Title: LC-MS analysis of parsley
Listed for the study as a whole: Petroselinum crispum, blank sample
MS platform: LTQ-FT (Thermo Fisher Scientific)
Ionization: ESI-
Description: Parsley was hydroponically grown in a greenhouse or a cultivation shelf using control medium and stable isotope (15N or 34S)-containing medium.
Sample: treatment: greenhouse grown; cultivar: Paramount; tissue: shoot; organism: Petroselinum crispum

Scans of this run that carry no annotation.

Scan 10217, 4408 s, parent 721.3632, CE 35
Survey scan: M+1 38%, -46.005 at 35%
250.2841 22
279.1658 23
397.2740 140
398.0997 71
468.9424 70
528.5411 34
588.4803 54
591.9381 25
656.5004 32
675.1016 245
676.0661 999
676.7977 25
703.8811 25

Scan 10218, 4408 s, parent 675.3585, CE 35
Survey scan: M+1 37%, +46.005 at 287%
235.1037 55
277.3472 49
286.9992 31
305.2179 56
397.2532 999
415.2459 363

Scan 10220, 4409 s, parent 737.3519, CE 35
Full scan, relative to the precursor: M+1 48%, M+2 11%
251.1582 999
252.1964 972
297.1554 255
378.8990 159
389.0201 101
401.2223 165
455.2880 159
503.3811 163
585.3810 255
588.0746 138
594.2363 177
598.5322 118
630.9580 126
647.9545 108
692.1454 379
696.2424 364
702.4263 133
716.1617 115

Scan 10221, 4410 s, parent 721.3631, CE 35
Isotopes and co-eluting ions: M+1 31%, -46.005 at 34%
397.2306 122
398.2264 72
469.3054 35
470.2894 59
549.1199 43
620.3580 61
623.6497 23
675.0529 222
676.1993 999
703.0811 38

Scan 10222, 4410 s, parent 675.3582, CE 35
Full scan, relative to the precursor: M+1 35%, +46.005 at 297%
235.1813 58
277.2915 43
287.1307 41
305.1913 56
397.1417 999
415.2385 385

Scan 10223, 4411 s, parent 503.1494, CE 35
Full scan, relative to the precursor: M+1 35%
248.8929 414
273.1674 393
285.3580 146
322.9833 187
339.1780 194
341.2028 487
365.7778 228
397.1407 193
415.0347 281
417.2651 231
418.1536 172
441.3115 220
445.4345 201
457.3038 999
458.1881 171
467.4424 191
485.3337 721
488.2352 719

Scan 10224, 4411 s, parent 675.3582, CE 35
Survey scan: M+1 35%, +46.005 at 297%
235.0883 60
287.1221 30
305.1357 108
305.9517 29
397.2467 999
398.1854 575
415.2177 330
416.1698 273
477.3975 23
655.9764 22

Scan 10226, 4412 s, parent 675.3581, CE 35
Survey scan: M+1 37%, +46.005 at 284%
235.0845 62
253.0850 21
287.1180 46
305.0848 55
397.1736 999
415.1641 371

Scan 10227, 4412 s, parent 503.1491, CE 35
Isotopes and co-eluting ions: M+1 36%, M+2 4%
161.1542 401
250.9264 393
262.8351 144
275.1101 154
297.0787 190
351.4237 153
372.3639 242
411.3940 258
427.5260 132
443.1867 296
444.1953 117
445.0013 306
457.4011 195
458.7096 999
459.3827 453
484.8548 378
485.4596 272
488.2471 767

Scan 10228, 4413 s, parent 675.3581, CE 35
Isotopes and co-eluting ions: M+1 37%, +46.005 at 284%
235.0870 42
236.1537 33
286.9925 43
305.1852 55
397.2132 999
398.2158 502
415.1783 330
416.2606 214

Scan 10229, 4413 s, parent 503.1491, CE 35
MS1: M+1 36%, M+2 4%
248.9118 346
251.1664 491
252.1066 321
301.1191 999
316.0972 310
376.3608 309
386.0279 413
441.3896 520
449.4334 190
458.2390 565
460.1015 639
468.3320 257
476.2828 355
485.5136 310
486.1413 425
486.8562 355
489.3509 835
494.4372 189

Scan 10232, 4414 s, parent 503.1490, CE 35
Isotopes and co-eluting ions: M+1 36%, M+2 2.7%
161.0088 168
174.9988 209
229.0864 217
251.1127 895
297.1862 192
323.3104 190
331.1525 170
383.3600 259
410.1303 159
413.4095 230
443.2882 292
457.0121 798
459.2794 539
473.6649 238
484.0775 273
485.2238 594
488.2674 999
488.9696 283

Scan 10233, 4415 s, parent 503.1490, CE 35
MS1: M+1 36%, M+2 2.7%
251.0007 767
252.2484 712
266.2176 245
267.2809 188
280.9982 149
344.2083 165
363.1625 209
369.3386 450
375.1011 513
432.0417 958
434.2334 289
441.4388 149
445.2590 240
459.9687 884
460.7090 194
476.4465 999
486.3557 549
490.1974 149

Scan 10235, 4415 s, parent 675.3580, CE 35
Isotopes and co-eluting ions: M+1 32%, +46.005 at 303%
215.2631 21
235.0543 48
236.1109 28
277.2667 24
278.1631 53
287.2276 82
305.2283 88
397.2186 999
398.2476 487
415.1010 366
416.2473 302

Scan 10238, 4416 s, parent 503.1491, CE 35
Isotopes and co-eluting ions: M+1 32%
160.0192 215
251.1832 425
252.1548 999
265.0214 209
335.1808 136
404.9811 149
418.5132 213
435.9928 461
441.0624 301
460.0884 262
471.1021 152
473.3194 253
474.9167 161
477.3013 297
484.1968 197
485.4798 286
486.3082 286
490.2147 190

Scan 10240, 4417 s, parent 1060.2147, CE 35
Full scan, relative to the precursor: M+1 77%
809.1055 999

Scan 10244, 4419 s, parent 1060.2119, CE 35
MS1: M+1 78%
809.0875 999

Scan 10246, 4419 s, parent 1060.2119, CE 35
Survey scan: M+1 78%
809.2063 845
810.1649 999

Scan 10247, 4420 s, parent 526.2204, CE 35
251.0943 456
258.1712 301
275.7347 165
354.0423 192
359.9765 146
391.0801 149
435.1024 231
440.7532 212
454.2927 149
463.3430 192
464.2637 147
465.4842 349
478.6909 127
479.4163 278
482.0573 511
507.1384 999
508.4743 252
509.2913 171

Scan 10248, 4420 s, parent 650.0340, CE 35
251.1917 137
273.2405 163
309.1691 141
311.3163 123
353.0805 122
398.1354 188
399.1371 115
427.0141 129
558.1844 421
559.1425 735
560.2297 999
590.3441 228
591.3185 158
604.1191 272
605.1989 606
606.1910 711
629.9366 136
631.7148 329

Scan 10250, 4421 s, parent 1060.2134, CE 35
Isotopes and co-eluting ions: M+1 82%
809.1753 999

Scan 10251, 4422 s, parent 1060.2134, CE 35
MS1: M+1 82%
809.2075 779
810.1406 999

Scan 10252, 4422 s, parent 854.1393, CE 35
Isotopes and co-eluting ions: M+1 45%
558.0847 360
559.1016 331
602.5311 38
603.1582 607
809.1227 999
810.1621 44

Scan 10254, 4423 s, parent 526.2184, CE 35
286.0519 126
331.3348 94
340.1636 121
347.1251 95
356.0391 93
394.0234 190
441.1235 365
454.3022 189
463.4875 138
465.5597 278
468.2301 134
479.6776 221
482.2808 999
488.3040 108
503.5527 316
506.0364 189
507.3156 142
509.3202 272

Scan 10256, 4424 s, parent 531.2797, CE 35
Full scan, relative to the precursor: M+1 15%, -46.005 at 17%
249.1952 954
253.2427 203
331.1385 46
380.7628 25
485.1625 999
487.1531 34

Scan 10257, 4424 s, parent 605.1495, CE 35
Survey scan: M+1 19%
269.0970 999
311.1395 50
443.1925 51
455.1275 35
473.2069 270
545.2027 292
561.1701 51
563.1888 645

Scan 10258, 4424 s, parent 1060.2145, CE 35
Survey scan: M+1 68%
809.1667 653
810.1406 999

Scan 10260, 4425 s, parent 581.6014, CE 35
244.2720 108
253.3116 120
269.0502 211
280.9855 820
281.9656 106
299.2183 110
319.0229 445
320.1168 134
331.0165 699
380.9868 603
430.9792 157
461.2900 297
519.3739 125
535.7048 358
537.0767 999
539.3015 109
545.5919 238
563.7098 772

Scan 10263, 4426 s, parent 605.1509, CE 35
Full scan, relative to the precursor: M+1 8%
269.0571 999
311.1995 46
443.1785 60
455.1204 26
473.1647 299
545.2277 305
560.6866 25
561.2977 39
563.2208 597

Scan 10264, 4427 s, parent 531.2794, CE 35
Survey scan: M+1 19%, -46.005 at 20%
249.1576 717
253.1840 99
269.0076 20
280.8869 61
282.1187 21
331.0571 47
359.3097 25
381.1382 31
414.8784 21
471.4070 35
485.1358 999
487.2328 22
511.0552 34
512.7906 56
513.3964 28

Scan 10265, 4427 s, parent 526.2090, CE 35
251.1992 762
288.1026 577
353.3654 317
358.4404 561
406.0549 287
409.4225 376
436.4288 545
448.0849 478
463.1531 588
465.8703 689
469.5027 405
478.3198 402
480.4925 758
481.9877 818
505.9315 486
508.4881 999
509.5132 625
512.5401 296

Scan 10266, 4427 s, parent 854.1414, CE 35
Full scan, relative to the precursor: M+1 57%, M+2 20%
558.1224 300
559.2371 290
603.0750 580
809.1095 999
809.9711 36

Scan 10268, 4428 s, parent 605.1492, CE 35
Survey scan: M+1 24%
269.0010 999
311.0734 37
443.0580 56
473.1812 308
545.2477 416
561.0893 65
563.1436 619

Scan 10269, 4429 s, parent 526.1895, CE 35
167.0944 342
251.0417 999
283.2423 356
346.2518 183
356.3197 374
388.3314 229
411.3123 177
422.8126 222
424.1968 364
442.1778 382
465.9921 971
467.0872 841
479.6735 542
481.9681 489
483.4005 359
490.1893 235
507.2896 647
508.3198 911

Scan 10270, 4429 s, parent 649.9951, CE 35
279.1190 146
380.0110 137
396.8878 274
398.0370 503
399.0831 224
404.4319 118
405.1086 123
503.3986 164
521.9222 178
558.1746 182
559.2533 999
560.1006 390
589.2428 170
604.1059 715
605.1989 617
606.2042 625
614.2381 265
632.2833 410

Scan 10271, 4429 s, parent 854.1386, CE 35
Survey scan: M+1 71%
558.0795 457
559.1016 366
603.1105 767
809.1945 999
810.1581 38

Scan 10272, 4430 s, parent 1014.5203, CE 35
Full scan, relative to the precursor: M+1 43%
288.0920 149
306.1147 999
327.2642 21
621.8272 22
708.2849 40
763.5417 23
808.5079 39
825.4229 53
860.2938 41
927.0959 58
936.6880 86
949.7731 38
952.3370 237
967.7759 24
996.1692 238
998.0226 32
999.0107 57

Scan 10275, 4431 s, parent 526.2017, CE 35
214.1441 112
251.1648 327
285.0433 148
350.1629 102
351.2885 163
368.3301 164
438.3796 130
450.0950 166
451.3934 102
466.2245 364
479.2141 197
480.2261 191
482.2203 982
496.4908 103
506.0385 203
507.3019 999
508.2811 705
509.2786 274

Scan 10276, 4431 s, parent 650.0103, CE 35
314.0625 232
355.1525 229
395.4211 76
398.0234 145
399.2648 117
403.3345 85
447.4314 97
504.4760 115
559.2473 316
560.1085 592
561.3537 106
603.9328 78
605.0812 322
606.2130 999
607.4028 103
613.3825 85
618.3067 100
631.3399 94

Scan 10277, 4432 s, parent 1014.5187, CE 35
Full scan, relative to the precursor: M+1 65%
288.0968 100
306.1523 999
434.0855 51
435.3141 47
600.1548 33
670.7094 103
761.5925 24
808.2770 59
925.8895 33
929.9224 77
944.4832 23
946.6910 52
952.4381 202
954.6565 33
970.1523 28
978.1882 20
995.2673 51
996.4602 323

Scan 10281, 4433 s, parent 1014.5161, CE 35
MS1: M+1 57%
306.1913 999
472.4170 21
751.9744 50
762.4194 45
763.9131 28
858.4182 44
862.3446 28
867.4508 94
894.6575 39
913.1241 37
927.4583 80
952.2922 120
952.9155 41
954.2151 21
960.3204 28
970.4332 77
978.4261 43
996.3687 886

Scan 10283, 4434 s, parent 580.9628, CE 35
168.9212 169
219.2524 152
243.2758 161
250.8512 144
281.1405 999
319.1324 254
331.1078 695
340.9882 162
381.0223 838
415.3000 94
461.2778 144
493.3000 132
513.2404 223
520.0988 210
534.1188 220
537.2986 506
562.2585 116
563.3594 408

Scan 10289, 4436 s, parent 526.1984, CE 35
196.0648 214
282.9484 107
304.2549 194
325.2953 252
363.3403 265
375.1148 129
410.2592 248
422.2648 305
423.5007 212
444.4698 112
467.8484 159
480.0057 533
490.5262 160
507.3184 999
508.5296 506
509.3320 426
511.2183 203
523.4858 220

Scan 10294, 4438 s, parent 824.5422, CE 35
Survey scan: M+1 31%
279.3510 62
764.3913 999
765.0192 31

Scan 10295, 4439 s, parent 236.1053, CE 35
192.1305 999
208.2406 22
217.0734 30
218.0920 689

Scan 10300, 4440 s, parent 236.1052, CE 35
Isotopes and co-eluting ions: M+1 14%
192.1366 999
217.1713 39
218.1050 877

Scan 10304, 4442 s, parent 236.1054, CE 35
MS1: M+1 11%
192.0884 999
218.0612 964

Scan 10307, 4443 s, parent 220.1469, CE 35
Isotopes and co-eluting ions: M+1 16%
205.1314 999

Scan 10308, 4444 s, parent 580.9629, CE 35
169.0555 349
219.1286 293
281.0089 991
319.0569 302
331.0414 881
381.0732 999
431.0452 930
463.2632 240
489.2779 408
490.9727 433
493.2543 269
509.3636 363
520.3395 671
521.6343 325
534.2162 418
536.4426 284
537.4002 658
562.8411 450

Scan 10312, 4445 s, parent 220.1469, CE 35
205.0654 999

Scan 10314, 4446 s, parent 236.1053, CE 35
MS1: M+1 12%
161.9767 24
192.1334 162
193.1287 999
219.1853 590

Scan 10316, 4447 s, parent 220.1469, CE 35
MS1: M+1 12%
205.1327 999

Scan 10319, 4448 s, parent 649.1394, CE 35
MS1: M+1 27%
277.2200 32
412.0820 29
573.4257 26
578.9844 23
602.3129 22
605.0942 999
631.2068 38

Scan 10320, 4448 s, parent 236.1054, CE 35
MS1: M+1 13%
192.1181 234
193.1839 999
218.1023 233
219.1399 564

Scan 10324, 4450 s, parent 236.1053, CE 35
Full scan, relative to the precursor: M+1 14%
192.0933 191
193.0928 999
219.1732 517

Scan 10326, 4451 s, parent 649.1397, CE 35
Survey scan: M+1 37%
587.9515 35
605.2023 999
606.9564 28
630.1237 31
631.3891 23

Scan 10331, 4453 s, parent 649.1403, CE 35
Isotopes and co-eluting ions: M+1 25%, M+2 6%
277.2243 22
355.1601 24
405.3512 25
589.4187 22
591.3706 24
605.1738 999

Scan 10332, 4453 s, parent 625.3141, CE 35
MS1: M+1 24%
205.2540 33
220.1183 166
221.2093 616
236.1627 999
274.2199 26
275.2595 182
293.1661 912
331.0834 62
388.4741 27
553.1148 31
568.1208 24
579.2993 39
580.9590 35
593.4260 28
605.1514 29
606.9642 111

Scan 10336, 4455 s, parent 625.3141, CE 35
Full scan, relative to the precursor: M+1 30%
205.1497 32
221.1761 743
236.1830 999
274.1151 32
275.2969 87
293.1819 793
331.1572 30
553.3104 68
568.2975 48
593.3157 31
607.3863 64

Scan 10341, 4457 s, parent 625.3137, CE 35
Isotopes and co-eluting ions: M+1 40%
192.0468 20
220.1908 94
221.1753 572
236.1336 999
258.7593 23
275.1824 87
293.1996 820
330.9836 47
402.9778 20
552.7790 28
564.6793 23
568.2681 34
581.1379 59
607.0505 97

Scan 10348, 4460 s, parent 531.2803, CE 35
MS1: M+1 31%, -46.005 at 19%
249.2574 733
253.1823 101
281.1352 32
331.1257 40
381.0692 21
471.2335 31
485.0316 999
513.2627 33

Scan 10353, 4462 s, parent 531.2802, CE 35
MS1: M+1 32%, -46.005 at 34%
249.2625 617
253.0447 96
330.9951 42
485.0046 999

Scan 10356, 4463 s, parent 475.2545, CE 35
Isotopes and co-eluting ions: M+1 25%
221.1438 174
236.1854 340
269.9970 51
271.2799 114
278.2733 155
293.1222 999
341.0854 101
354.2169 60
387.1675 79
417.2274 58
429.4128 149
430.2521 90
431.0850 106
445.2207 56
446.3935 71
455.1116 65
457.2680 375
471.2376 140

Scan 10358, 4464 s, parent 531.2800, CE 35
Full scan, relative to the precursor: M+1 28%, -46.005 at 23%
249.2551 689
253.0901 120
485.0136 999

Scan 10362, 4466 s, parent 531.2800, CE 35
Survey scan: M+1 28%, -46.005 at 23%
249.2254 234
250.2076 406
253.1796 90
254.2195 52
403.3484 70
485.1490 115
486.0259 999
495.8226 26
497.2070 30
514.2721 50

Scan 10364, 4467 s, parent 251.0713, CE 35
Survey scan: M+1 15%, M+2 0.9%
146.0385 104
149.0989 143
179.2191 119
193.0847 81
205.9037 484
207.1739 809
208.1869 472
209.1836 111
222.1525 475
223.1395 999
224.1219 100
233.1741 100

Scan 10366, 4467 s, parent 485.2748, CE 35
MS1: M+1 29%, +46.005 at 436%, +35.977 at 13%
249.2026 999
253.0946 107
421.3842 21
440.8848 23
469.3251 31

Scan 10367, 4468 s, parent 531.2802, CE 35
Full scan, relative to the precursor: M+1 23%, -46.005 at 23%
235.1438 21
249.1611 319
250.1458 636
253.0936 114
254.2218 77
403.2607 35
485.4235 304
486.1443 999
496.1815 39
514.3942 49

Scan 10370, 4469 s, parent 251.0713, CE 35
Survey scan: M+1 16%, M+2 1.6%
150.1138 148
164.8639 124
179.2320 161
181.0484 208
206.1032 326
207.1043 999
208.1923 722
222.0193 817
223.0415 967
224.1749 115
233.2566 168

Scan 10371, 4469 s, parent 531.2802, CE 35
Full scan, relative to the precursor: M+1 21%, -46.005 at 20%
249.1366 407
250.1879 468
253.1545 137
254.2064 53
403.4123 47
485.3011 270
486.0594 999
513.7691 26

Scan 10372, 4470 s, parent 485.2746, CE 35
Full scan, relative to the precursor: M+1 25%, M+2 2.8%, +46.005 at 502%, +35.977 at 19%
235.1786 28
249.2923 999
253.1030 153
429.3181 21
469.2731 63
470.3144 36

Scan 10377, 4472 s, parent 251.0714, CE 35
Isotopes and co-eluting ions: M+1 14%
180.1521 53
192.8797 49
194.1381 52
205.0745 85
206.9635 999
208.1775 695
222.0902 585
223.2049 833
232.2107 65

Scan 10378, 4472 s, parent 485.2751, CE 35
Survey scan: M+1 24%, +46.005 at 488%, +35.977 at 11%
235.0270 23
249.1656 999
253.0855 136
467.2710 21
469.4012 28

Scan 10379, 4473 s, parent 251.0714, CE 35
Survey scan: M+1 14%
148.9991 107
180.0035 126
193.1178 102
206.1637 153
207.0898 999
208.1517 862
209.1362 491
210.1012 51
222.2575 522
223.1957 740
224.0946 463
